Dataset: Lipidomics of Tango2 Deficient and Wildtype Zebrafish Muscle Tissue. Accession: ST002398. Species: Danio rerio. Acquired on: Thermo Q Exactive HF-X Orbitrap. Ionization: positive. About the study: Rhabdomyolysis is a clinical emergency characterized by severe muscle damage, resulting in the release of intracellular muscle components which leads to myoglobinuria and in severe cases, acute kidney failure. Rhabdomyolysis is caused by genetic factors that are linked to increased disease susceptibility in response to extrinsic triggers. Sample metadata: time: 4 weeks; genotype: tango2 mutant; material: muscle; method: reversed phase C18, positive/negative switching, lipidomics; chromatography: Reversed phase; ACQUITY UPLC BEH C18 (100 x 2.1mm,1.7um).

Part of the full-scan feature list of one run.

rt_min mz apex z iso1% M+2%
13.88 614.4872 3.7e6 - - -
13.91 1771.4738 1.3e7 1 100 68
13.91 781.6339 1.1e7 - - -
13.91 521.4363 7.5e6 - - -
13.91 795.6475 5.6e6 - - -
13.91 807.6525 5.4e6 - - -
13.93 261.2215 1.8e7 - - -
13.93 1745.4634 1.8e7 1 97 63
13.93 1719.4446 8.3e6 1 115 -
13.93 873.7473 5.3e6 - - -
13.95 833.7013 2.5e7 1 64 23
13.95 780.5548 8.2e6 - - -
13.97 649.5195 6.4e7 1 53 -
13.97 645.4885 5.6e7 1 55 -
13.97 951.7424 4.2e7 - - -
13.97 977.7580 2.0e7 - - -
13.97 695.5049 1.8e7 1 52 -
13.97 787.6789 7.1e6 - - -
13.97 610.4917 6.5e6 - - -
14.00 956.7717 8.2e7 1 78 -
14.00 892.7955 1.9e7 1 62 -
14.00 531.4409 1.8e7 1 49 -
14.00 925.7720 1.1e7 - - -
14.00 890.6755 9.1e6 - - -
14.00 259.2058 5.3e6 - - -
14.00 834.5990 5.1e6 - - -
14.00 973.7260 4.6e6 - - -
14.02 536.4754 1.9e7 - - -
14.02 567.4410 1.5e7 1 36 -
14.02 1142.3679 1.4e7 - - -
14.02 1735.4702 6.0e6 - - -
14.04 889.7276 3.5e7 - - -
14.04 1143.3714 1.8e7 - - -
14.04 671.5046 1.5e7 1 47 -
14.04 665.5992 7.7e6 - - -
14.04 784.5859 4.5e6 - - -
14.06 887.7104 3.5e7 1 80 -
14.06 861.6938 2.2e7 1 51 -
14.06 835.6789 1.1e7 1 51 -
14.06 493.4253 8.8e6 - - -
